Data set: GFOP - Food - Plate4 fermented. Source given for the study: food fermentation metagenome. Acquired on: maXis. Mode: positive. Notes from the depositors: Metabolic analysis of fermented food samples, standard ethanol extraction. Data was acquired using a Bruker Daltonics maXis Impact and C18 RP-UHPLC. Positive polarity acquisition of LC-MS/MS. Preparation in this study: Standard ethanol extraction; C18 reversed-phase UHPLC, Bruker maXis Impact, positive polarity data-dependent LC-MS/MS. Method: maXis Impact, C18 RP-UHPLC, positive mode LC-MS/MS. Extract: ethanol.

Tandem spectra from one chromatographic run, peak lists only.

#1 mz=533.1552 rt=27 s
```
* 127.0399 -> 61
* 145.0480 -> 91
* 170.0313 -> 48
* 182.0357 -> 112
* 191.0395 -> 515
* 192.0446 -> 58
* 200.0442 -> 681
* 209.0484 -> 149
* 219.0172 -> 45
* 261.0309 -> 127
* 263.0574 -> 244
* 264.0612 -> 48
* 272.0647 -> 812
* 273.0697 -> 102
* 279.0365 -> 193
* 280.0382 -> 44
* 281.0709 -> 999
* 282.0716 -> 85
* 283.0697 -> 58
* 321.0489 -> 248
* 322.0545 -> 70
* 323.0832 -> 45
* 353.0891 -> 82
* 362.0974 -> 548
* 363.1005 -> 64
* 381.0635 -> 75
* 399.0806 -> 75
* 441.0888 -> 64
```

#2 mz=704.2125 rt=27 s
```
* 145.0496 -> 59
* 163.0602 -> 108
* 281.0697 -> 80
* 362.0969 -> 112
* 365.1055 -> 999
* 366.1069 -> 89
```

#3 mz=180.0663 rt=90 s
```
* 77.0403 -> 126
* 95.0508 -> 247
* 105.0366 -> 999
* 106.0417 -> 57
```

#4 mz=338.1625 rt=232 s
```
* 87.0465 -> 517
* 99.0453 -> 672
* 149.0126 -> 562
* 163.0314 -> 557
* 305.1494 -> 620
* 335.6608 -> 999
* 338.1609 -> 930
```

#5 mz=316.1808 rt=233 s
```
* 105.0370 -> 244
* 111.0446 -> 284
* 131.0025 -> 202
* 149.0603 -> 607
* 150.0552 -> 218
* 161.0639 -> 296
* 163.0302 -> 354
* 174.0720 -> 340
* 181.0371 -> 260
* 183.0809 -> 188
* 189.0404 -> 190
* 196.0874 -> 384
* 205.0936 -> 237
* 207.0541 -> 509
* 233.0738 -> 570
* 240.1111 -> 192
* 249.1190 -> 263
* 251.0797 -> 999
* 271.1329 -> 335
* 277.0933 -> 425
* 293.1416 -> 596
```

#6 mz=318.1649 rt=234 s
```
* 233.0689 -> 926
* 251.0801 -> 886
* 315.6597 -> 999
```

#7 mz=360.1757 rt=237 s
```
* 89.0634 -> 210
* 99.0440 -> 284
* 125.0612 -> 251
* 145.0526 -> 273
* 161.0653 -> 276
* 207.0544 -> 212
* 238.0916 -> 301
* 261.1284 -> 295
* 303.1395 -> 604
* 305.1576 -> 776
* 331.1760 -> 613
* 332.1752 -> 312
* 349.1874 -> 411
* 357.1690 -> 582
* 357.6680 -> 767
* 360.1768 -> 999
```

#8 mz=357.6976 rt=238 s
```
* 87.0448 -> 649
* 89.0609 -> 614
* 129.0590 -> 549
* 161.0616 -> 707
* 183.0798 -> 888
* 189.0456 -> 497
* 204.0823 -> 450
* 207.0528 -> 819
* 233.0723 -> 824
* 260.1115 -> 462
* 277.0960 -> 672
* 303.1342 -> 520
* 305.1528 -> 900
* 331.1738 -> 988
* 335.1540 -> 999
* 349.1805 -> 760
```

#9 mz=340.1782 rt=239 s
```
* 131.0040 -> 552
* 207.0562 -> 622
* 337.6740 -> 622
* 340.1767 -> 999
```

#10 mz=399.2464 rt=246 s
```
* 87.0468 -> 315
* 89.0612 -> 999
* 99.0454 -> 635
* 111.0442 -> 446
* 122.0651 -> 273
* 133.0851 -> 802
* 155.0690 -> 399
* 161.0652 -> 424
* 177.1075 -> 260
* 183.0789 -> 236
* 207.0529 -> 230
* 233.0692 -> 263
* 251.0780 -> 365
* 260.1100 -> 267
* 261.1309 -> 325
* 277.0939 -> 386
* 282.1197 -> 207
* 287.1483 -> 298
* 303.1428 -> 430
* 305.1559 -> 375
* 331.1688 -> 323
* 347.1650 -> 580
* 349.1819 -> 598
* 357.1656 -> 228
* 375.1998 -> 529
* 379.1829 -> 504
* 391.1952 -> 380
* 393.2084 -> 532
```

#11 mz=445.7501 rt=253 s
```
* 87.0451 -> 522
* 89.0613 -> 765
* 99.0450 -> 234
* 111.0427 -> 503
* 122.0618 -> 272
* 129.0555 -> 291
* 133.0857 -> 999
* 155.0700 -> 201
* 251.0834 -> 224
* 261.1289 -> 257
* 287.1464 -> 180
* 305.1571 -> 198
* 347.1683 -> 390
* 349.1839 -> 420
* 391.1942 -> 491
* 393.2081 -> 222
* 401.1929 -> 194
* 401.2884 -> 222
* 419.2339 -> 281
* 435.2252 -> 191
* 437.2398 -> 338
```

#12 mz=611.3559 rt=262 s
```
* 87.0457 -> 129
* 89.0617 -> 620
* 95.0507 -> 45
* 111.0453 -> 73
* 113.0587 -> 59
* 131.0734 -> 49
* 133.0860 -> 999
* 134.0918 -> 53
* 137.0587 -> 87
* 155.0724 -> 225
* 175.0961 -> 40
* 177.1127 -> 277
* 195.1231 -> 63
* 199.0972 -> 113
* 239.1482 -> 68
* 243.1202 -> 62
* 283.1801 -> 46
* 287.1507 -> 115
* 327.2091 -> 53
* 333.0684 -> 48
* 371.2338 -> 45
* 375.2022 -> 49
* 419.2201 -> 43
* 481.2659 -> 72
* 608.3196 -> 120
* 608.8136 -> 61
```

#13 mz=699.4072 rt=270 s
```
* 87.0455 -> 79
* 89.0609 -> 556
* 99.0456 -> 57
* 111.0450 -> 53
* 113.0607 -> 60
* 131.0712 -> 72
* 133.0860 -> 999
* 134.0897 -> 63
* 137.0579 -> 101
* 155.0695 -> 129
* 175.0936 -> 72
* 177.1122 -> 384
* 199.0942 -> 54
* 221.1422 -> 63
* 239.1471 -> 67
* 243.1237 -> 85
* 287.1505 -> 66
* 327.1987 -> 53
* 331.1738 -> 52
* 349.1852 -> 54
* 375.2031 -> 49
* 419.2261 -> 50
* 437.2343 -> 53
* 481.2621 -> 50
* 525.2855 -> 62
* 569.3154 -> 62
* 696.3669 -> 140
* 696.8692 -> 123
```

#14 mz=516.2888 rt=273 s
```
* 87.0455 -> 155
* 89.0618 -> 622
* 111.0447 -> 140
* 133.0857 -> 796
* 137.0614 -> 114
* 144.0782 -> 100
* 177.1124 -> 272
* 199.0955 -> 120
* 217.1057 -> 163
* 233.0730 -> 129
* 261.1310 -> 256
* 277.0977 -> 106
* 305.1555 -> 328
* 349.1825 -> 497
* 393.2085 -> 540
* 394.2144 -> 118
* 437.2343 -> 667
* 438.2376 -> 148
* 481.2603 -> 999
* 482.2602 -> 296
* 514.2678 -> 101
```

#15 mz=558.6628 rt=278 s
```
* 87.0468 -> 134
* 89.0614 -> 617
* 111.0450 -> 99
* 113.0607 -> 94
* 131.0717 -> 104
* 133.0857 -> 999
* 134.0905 -> 117
* 137.0600 -> 98
* 144.0766 -> 118
* 155.0696 -> 158
* 177.1117 -> 445
* 261.1323 -> 154
* 287.1472 -> 96
* 305.1574 -> 249
* 349.1830 -> 365
* 393.2089 -> 436
* 394.2057 -> 100
* 437.2348 -> 489
* 438.2425 -> 104
* 481.2632 -> 721
* 482.2655 -> 163
* 514.2722 -> 101
* 525.2852 -> 559
* 526.2894 -> 148
```

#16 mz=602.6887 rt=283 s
```
* 87.0451 -> 136
* 89.0617 -> 725
* 111.0450 -> 77
* 133.0865 -> 999
* 134.0884 -> 122
* 137.0567 -> 81
* 144.0780 -> 125
* 155.0723 -> 125
* 177.1107 -> 404
* 199.0919 -> 88
* 221.1410 -> 168
* 243.1220 -> 94
* 261.1323 -> 120
* 305.1527 -> 102
* 331.1701 -> 95
* 349.1825 -> 162
* 393.2105 -> 342
* 437.2387 -> 427
* 438.2433 -> 99
* 463.2457 -> 85
* 481.2600 -> 590
* 482.2679 -> 151
* 523.2748 -> 101
* 525.2886 -> 451
* 526.2923 -> 160
* 533.2654 -> 77
* 569.3122 -> 386
* 570.3154 -> 117
```

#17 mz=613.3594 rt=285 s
```
* 87.0457 -> 133
* 89.0609 -> 494
* 95.0506 -> 74
* 102.0683 -> 63
* 111.0450 -> 78
* 113.0610 -> 70
* 131.0659 -> 80
* 133.0872 -> 999
* 134.0895 -> 57
* 137.0630 -> 56
* 155.0725 -> 75
* 157.0892 -> 76
* 175.0946 -> 87
* 177.1107 -> 260
* 221.1384 -> 89
* 243.1209 -> 51
* 393.2088 -> 85
* 437.2344 -> 121
* 481.2570 -> 82
* 525.2899 -> 192
* 569.3087 -> 139
```

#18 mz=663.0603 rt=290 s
```
* 89.0620 -> 129
* 133.0876 -> 127
* 177.1117 -> 50
* 393.2086 -> 53
* 481.2610 -> 68
* 540.0107 -> 51
* 622.0268 -> 999
* 623.0291 -> 65
```

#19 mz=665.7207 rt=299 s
```
* 70.0662 -> 82
* 86.0980 -> 249
* 101.0722 -> 159
* 118.0882 -> 83
* 136.0756 -> 367
* 169.1351 -> 184
* 181.0956 -> 64
* 197.1284 -> 113
* 211.1449 -> 78
* 213.0858 -> 61
* 230.1121 -> 110
* 231.1687 -> 213
* 249.1580 -> 322
* 258.1099 -> 216
* 277.1555 -> 178
* 292.1276 -> 91
* 326.1767 -> 60
* 355.1644 -> 68
* 405.2147 -> 295
* 406.2162 -> 80
* 410.2524 -> 67
* 421.1739 -> 85
* 449.1674 -> 67
* 510.7988 -> 79
* 511.3123 -> 82
* 534.2610 -> 97
* 622.0303 -> 999
* 623.0355 -> 131
```

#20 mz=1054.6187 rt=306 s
```
* 136.0769 -> 266
* 181.0972 -> 106
* 183.1499 -> 107
* 199.1809 -> 207
* 211.1461 -> 130
* 227.1752 -> 404
* 231.1691 -> 127
* 258.1079 -> 201
* 292.1298 -> 372
* 390.2390 -> 214
* 405.2120 -> 140
* 407.2646 -> 141
* 421.1725 -> 399
* 441.3047 -> 418
* 442.3094 -> 103
* 518.2996 -> 289
* 519.2883 -> 105
* 534.2553 -> 187
* 619.3442 -> 142
* 647.3402 -> 717
* 648.3449 -> 222
* 730.9471 -> 124
* 731.4529 -> 105
* 939.0356 -> 121
* 939.5371 -> 238
* 956.5408 -> 165
* 996.0874 -> 123
* 1054.6201 -> 999
```

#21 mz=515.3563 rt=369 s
```
* 266.1647 -> 102
* 269.1722 -> 999
* 270.1759 -> 156
```

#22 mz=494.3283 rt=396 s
```
* 104.1074 -> 213
* 125.0006 -> 46
* 184.0731 -> 999
* 185.0767 -> 97
* 311.2592 -> 48
* 494.3242 -> 196
```

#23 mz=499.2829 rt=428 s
```
* 120.9670 -> 100
* 195.0038 -> 130
* 339.2907 -> 294
* 340.2924 -> 47
* 441.2386 -> 158
* 457.2050 -> 69
* 459.2479 -> 999
* 460.2533 -> 132
* 475.2131 -> 347
* 476.2115 -> 62
```

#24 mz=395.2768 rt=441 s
```
* 337.2088 -> 74
* 395.2775 -> 999
```

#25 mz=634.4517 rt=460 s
```
* 95.0870 -> 43
* 109.1002 -> 51
* 133.0866 -> 74
* 184.0724 -> 190
* 263.2355 -> 79
* 291.2332 -> 117
* 337.2793 -> 42
* 357.2241 -> 42
* 491.3731 -> 999
* 492.3777 -> 242
* 493.3724 -> 60
* 494.3810 -> 45
* 614.3820 -> 47
```

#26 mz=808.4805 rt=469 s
```
* 89.0609 -> 47
* 133.0862 -> 114
* 177.1127 -> 120
* 245.2253 -> 37
* 307.2622 -> 349
* 308.2627 -> 89
* 309.2805 -> 218
* 310.2884 -> 45
* 365.1054 -> 56
* 375.1976 -> 36
* 393.2112 -> 61
* 437.2396 -> 53
* 481.2617 -> 50
* 805.4789 -> 70
* 805.9859 -> 52
* 806.4720 -> 65
* 808.4792 -> 999
```

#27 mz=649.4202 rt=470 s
```
* 109.1025 -> 66
* 124.1109 -> 79
* 133.0895 -> 69
* 153.1100 -> 40
* 184.0751 -> 101
* 226.1436 -> 320
* 244.1541 -> 516
* 245.1538 -> 70
* 265.2532 -> 44
* 270.3171 -> 45
* 283.2628 -> 45
* 309.2807 -> 68
* 310.2822 -> 40
* 339.2887 -> 109
* 340.2880 -> 56
* 467.3727 -> 259
* 468.3786 -> 48
* 481.2656 -> 72
* 508.3982 -> 999
* 509.4024 -> 370
* 510.4109 -> 44
* 647.7070 -> 40
```

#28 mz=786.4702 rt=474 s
```
* 89.0609 -> 93
* 133.0874 -> 137
* 137.0613 -> 41
* 155.0708 -> 43
* 177.1115 -> 75
* 184.0745 -> 448
* 185.0780 -> 45
* 245.2244 -> 51
* 263.2361 -> 43
* 265.2486 -> 35
* 287.1582 -> 36
* 307.2622 -> 388
* 308.2660 -> 107
* 309.2786 -> 459
* 310.2858 -> 81
* 393.2080 -> 59
* 425.1671 -> 46
* 437.2339 -> 62
* 461.1518 -> 46
* 481.2612 -> 45
* 525.2859 -> 60
* 569.3129 -> 35
* 603.5341 -> 56
* 783.4690 -> 109
* 783.9655 -> 93
* 784.4636 -> 39
* 784.9631 -> 38
* 786.4652 -> 999
```

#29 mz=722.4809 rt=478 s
```
* 89.0612 -> 264
* 107.0284 -> 205
* 109.0213 -> 128
* 133.0862 -> 470
* 151.0523 -> 356
* 177.1097 -> 187
* 184.0750 -> 461
* 185.1890 -> 91
* 195.0792 -> 234
* 221.1371 -> 88
* 229.2165 -> 110
* 307.2644 -> 199
* 309.2783 -> 999
* 310.2838 -> 226
* 349.1807 -> 125
* 375.1975 -> 127
* 393.2093 -> 85
* 437.2365 -> 121
* 481.2627 -> 116
* 525.2847 -> 178
* 569.3147 -> 149
* 613.3439 -> 229
* 690.4705 -> 144
* 698.4114 -> 85
* 719.4253 -> 89
* 720.4227 -> 977
* 720.9310 -> 756
* 722.4790 -> 413
```

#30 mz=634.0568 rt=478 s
```
* 89.0610 -> 308
* 95.0871 -> 79
* 109.1029 -> 85
* 133.0854 -> 301
* 166.0937 -> 81
* 177.1139 -> 182
* 261.1231 -> 99
* 265.2534 -> 155
* 283.2624 -> 123
* 307.2649 -> 86
* 309.2784 -> 999
* 310.2822 -> 271
* 311.2843 -> 81
* 349.1834 -> 82
* 393.2162 -> 127
* 437.2371 -> 245
* 481.2569 -> 287
* 482.2660 -> 102
* 489.3419 -> 119
* 493.3929 -> 115
* 525.2927 -> 290
* 526.2833 -> 84
* 569.3168 -> 274
* 580.3061 -> 79
* 613.3422 -> 144
* 632.3778 -> 101
```

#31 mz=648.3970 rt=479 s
```
* 89.0627 -> 61
* 133.0852 -> 138
* 177.1143 -> 60
* 184.0732 -> 999
* 185.0797 -> 76
* 309.2800 -> 545
* 310.2833 -> 178
* 349.1837 -> 63
* 437.2391 -> 92
* 481.2663 -> 95
* 481.3534 -> 56
* 525.2891 -> 172
* 525.3755 -> 43
* 569.3110 -> 120
* 646.3618 -> 43
```

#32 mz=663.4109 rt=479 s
```
* 89.0612 -> 143
* 133.0869 -> 286
* 151.0520 -> 58
* 177.1075 -> 73
* 184.0754 -> 141
* 283.2619 -> 111
* 305.1500 -> 72
* 309.2788 -> 999
* 310.2832 -> 220
* 339.2504 -> 60
* 349.1890 -> 79
* 351.2520 -> 79
* 365.1046 -> 66
* 393.2086 -> 110
* 437.2367 -> 109
* 438.2462 -> 57
* 481.2624 -> 208
* 481.3530 -> 60
* 482.2720 -> 59
* 525.2881 -> 149
* 526.2957 -> 81
* 569.3133 -> 245
* 570.3207 -> 59
* 570.3997 -> 58
* 613.3430 -> 113
* 622.0285 -> 161
* 646.3479 -> 59
* 657.3644 -> 100
```

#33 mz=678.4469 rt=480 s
```
* 87.0478 -> 68
* 89.0618 -> 166
* 95.0869 -> 70
* 107.0271 -> 143
* 109.1030 -> 83
* 121.1014 -> 88
* 133.0870 -> 242
* 151.0513 -> 171
* 177.1074 -> 71
* 265.2516 -> 72
* 309.2792 -> 999
* 310.2836 -> 184
* 349.1820 -> 66
* 393.2120 -> 97
* 437.2369 -> 135
* 481.2618 -> 219
* 482.2733 -> 68
* 493.3902 -> 506
* 494.3938 -> 106
* 525.2936 -> 215
* 526.2933 -> 67
* 569.3118 -> 196
* 613.3486 -> 89
* 657.3754 -> 95
* 658.3616 -> 76
* 676.4041 -> 136
* 676.8998 -> 135
* 678.4470 -> 155
```

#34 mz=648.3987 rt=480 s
```
* 89.0613 -> 68
* 133.0861 -> 104
* 177.1086 -> 67
* 184.0737 -> 999
* 185.0754 -> 65
* 283.2682 -> 41
* 309.2789 -> 487
* 310.2823 -> 112
* 393.2078 -> 49
* 437.2342 -> 66
* 481.2610 -> 71
* 525.2915 -> 77
* 526.3010 -> 45
* 569.3139 -> 112
* 613.3419 -> 57
```

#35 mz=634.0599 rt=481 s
```
* 89.0607 -> 304
* 107.0275 -> 252
* 109.1029 -> 155
* 133.0872 -> 517
* 141.1620 -> 65
* 151.0526 -> 519
* 153.0495 -> 116
* 177.1113 -> 215
* 185.1928 -> 94
* 195.0776 -> 196
* 197.0765 -> 66
* 229.2161 -> 171
* 265.2542 -> 96
* 305.1566 -> 104
* 308.2905 -> 86
* 309.2787 -> 999
* 310.2799 -> 233
* 393.2067 -> 116
* 437.2332 -> 155
* 481.2617 -> 216
* 482.2677 -> 73
* 493.3892 -> 848
* 494.3951 -> 365
* 495.3939 -> 79
* 525.2863 -> 286
* 569.3129 -> 156
* 613.3427 -> 124
* 617.3998 -> 69
```

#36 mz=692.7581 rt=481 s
```
* 89.0627 -> 89
* 133.0864 -> 153
* 135.1154 -> 45
* 177.1129 -> 99
* 184.0739 -> 148
* 265.2543 -> 84
* 305.1596 -> 42
* 309.2786 -> 999
* 310.2813 -> 207
* 311.2751 -> 44
* 349.1840 -> 61
* 393.2106 -> 109
* 437.2413 -> 83
* 481.2577 -> 100
* 525.2917 -> 160
* 569.3099 -> 78
* 613.3393 -> 113
* 613.4235 -> 55
* 614.3443 -> 41
* 657.3668 -> 56
```

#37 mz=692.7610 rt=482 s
```
* 89.0611 -> 107
* 133.0866 -> 222
* 177.1122 -> 77
* 184.0738 -> 77
* 265.2523 -> 67
* 305.1557 -> 56
* 309.2786 -> 999
* 310.2830 -> 280
* 349.1837 -> 55
* 393.2095 -> 77
* 437.2333 -> 105
* 481.2622 -> 56
* 525.2867 -> 134
* 526.2948 -> 43
* 569.3080 -> 96
* 613.3406 -> 95
* 657.3615 -> 53
```

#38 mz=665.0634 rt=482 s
```
* 89.0609 -> 94
* 133.0849 -> 225
* 265.2502 -> 71
* 283.2618 -> 44
* 305.1547 -> 70
* 309.2792 -> 999
* 310.2816 -> 220
* 437.2375 -> 51
* 481.2635 -> 122
* 525.2876 -> 108
* 569.3156 -> 83
* 613.3395 -> 72
* 622.0314 -> 67
* 646.3466 -> 40
* 657.3686 -> 50
* 662.7234 -> 134
* 663.0527 -> 89
* 663.3868 -> 75
* 663.4650 -> 230
* 665.0604 -> 560
```

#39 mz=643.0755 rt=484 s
```
* 89.0612 -> 101
* 121.1011 -> 42
* 133.0874 -> 229
* 177.1123 -> 82
* 221.1414 -> 42
* 265.2541 -> 54
* 309.2795 -> 999
* 310.2829 -> 179
* 437.2374 -> 53
* 481.2669 -> 40
* 525.2891 -> 85
* 569.3162 -> 56
```

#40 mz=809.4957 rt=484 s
```
* 89.0611 -> 72
* 133.0867 -> 172
* 177.1139 -> 72
* 265.2530 -> 35
* 305.1580 -> 27
* 309.2792 -> 656
* 310.2819 -> 158
* 437.2358 -> 30
* 481.2643 -> 62
* 525.2894 -> 50
* 569.3128 -> 34
* 806.4802 -> 76
* 806.9858 -> 83
* 807.4874 -> 46
* 809.4898 -> 999
```

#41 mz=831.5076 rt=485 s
```
* 89.0615 -> 92
* 133.0869 -> 170
* 177.1123 -> 67
* 309.2802 -> 905
* 310.2832 -> 203
* 349.1830 -> 47
* 393.2079 -> 54
* 437.2389 -> 51
* 481.2659 -> 67
* 525.2903 -> 70
* 828.4977 -> 86
* 828.9985 -> 101
* 829.4951 -> 53
* 831.5024 -> 999
```

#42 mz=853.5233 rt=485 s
```
* 89.0609 -> 57
* 133.0867 -> 214
* 177.1125 -> 88
* 305.1582 -> 40
* 309.2800 -> 880
* 310.2838 -> 208
* 393.2094 -> 40
* 481.2633 -> 53
* 525.2907 -> 77
* 569.3155 -> 57
* 850.5070 -> 78
* 851.0102 -> 69
* 851.5157 -> 55
* 853.5163 -> 999
```

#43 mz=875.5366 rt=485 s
```
* 89.0610 -> 91
* 133.0868 -> 205
* 177.1128 -> 102
* 265.2515 -> 40
* 309.2796 -> 977
* 310.2826 -> 213
* 393.2104 -> 42
* 437.2403 -> 48
* 481.2616 -> 67
* 525.2902 -> 77
* 569.3181 -> 44
* 872.5183 -> 87
* 873.0276 -> 99
* 873.5358 -> 62
* 875.5288 -> 999
```

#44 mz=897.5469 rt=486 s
```
* 89.0614 -> 83
* 133.0872 -> 224
* 177.1126 -> 79
* 309.2798 -> 999
* 310.2833 -> 228
* 349.1841 -> 42
* 437.2366 -> 40
* 481.2627 -> 53
* 525.2891 -> 64
* 569.3150 -> 62
* 894.5309 -> 79
* 895.0374 -> 104
* 895.5344 -> 48
* 897.5403 -> 960
```

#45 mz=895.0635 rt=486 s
```
* 89.0615 -> 86
* 133.0866 -> 229
* 177.1120 -> 118
* 309.2798 -> 999
* 310.2832 -> 195
* 481.2658 -> 47
* 525.2859 -> 48
* 569.3151 -> 49
```

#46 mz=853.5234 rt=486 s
```
* 89.0614 -> 74
* 133.0871 -> 213
* 177.1133 -> 101
* 309.2800 -> 999
* 310.2824 -> 228
* 349.1840 -> 40
* 437.2368 -> 42
* 481.2626 -> 61
* 525.2902 -> 77
* 569.3165 -> 54
* 850.5075 -> 95
* 851.0123 -> 87
* 851.5117 -> 60
* 853.5165 -> 970
```

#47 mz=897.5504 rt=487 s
```
* 89.0615 -> 102
* 133.0868 -> 192
* 177.1132 -> 90
* 309.2798 -> 999
* 310.2830 -> 262
* 437.2392 -> 41
* 481.2642 -> 50
* 525.2897 -> 52
* 569.3139 -> 55
* 894.5387 -> 66
* 895.0408 -> 102
* 895.5466 -> 73
* 897.5413 -> 902
```

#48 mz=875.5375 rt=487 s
```
* 89.0611 -> 81
* 133.0866 -> 181
* 177.1131 -> 105
* 309.2800 -> 996
* 310.2834 -> 247
* 481.2645 -> 46
* 525.2893 -> 54
* 569.3168 -> 48
* 872.5213 -> 88
* 873.0249 -> 96
* 873.5259 -> 64
* 875.5306 -> 999
```

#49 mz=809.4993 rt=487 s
```
* 89.0608 -> 82
* 133.0872 -> 194
* 177.1127 -> 76
* 309.2802 -> 999
* 310.2839 -> 216
* 311.2877 -> 41
* 437.2387 -> 51
* 481.2643 -> 59
* 525.2889 -> 58
* 806.4790 -> 113
* 806.9833 -> 123
* 807.4836 -> 57
* 809.4893 -> 977
```

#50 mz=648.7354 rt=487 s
```
* 89.0613 -> 91
* 95.0872 -> 42
* 121.1016 -> 42
* 133.0853 -> 102
* 184.0739 -> 47
* 247.2402 -> 45
* 265.2527 -> 47
* 309.2799 -> 999
* 310.2845 -> 235
* 393.2090 -> 79
* 437.2395 -> 81
* 467.3750 -> 82
* 481.2626 -> 82
* 525.2892 -> 103
* 569.3218 -> 49
```

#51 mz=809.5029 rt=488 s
```
* 89.0620 -> 73
* 133.0870 -> 182
* 177.1127 -> 62
* 265.2546 -> 46
* 309.2803 -> 999
* 310.2840 -> 251
* 437.2389 -> 61
* 481.2641 -> 63
* 525.2910 -> 52
* 806.4827 -> 122
* 806.9855 -> 121
* 807.4877 -> 53
```
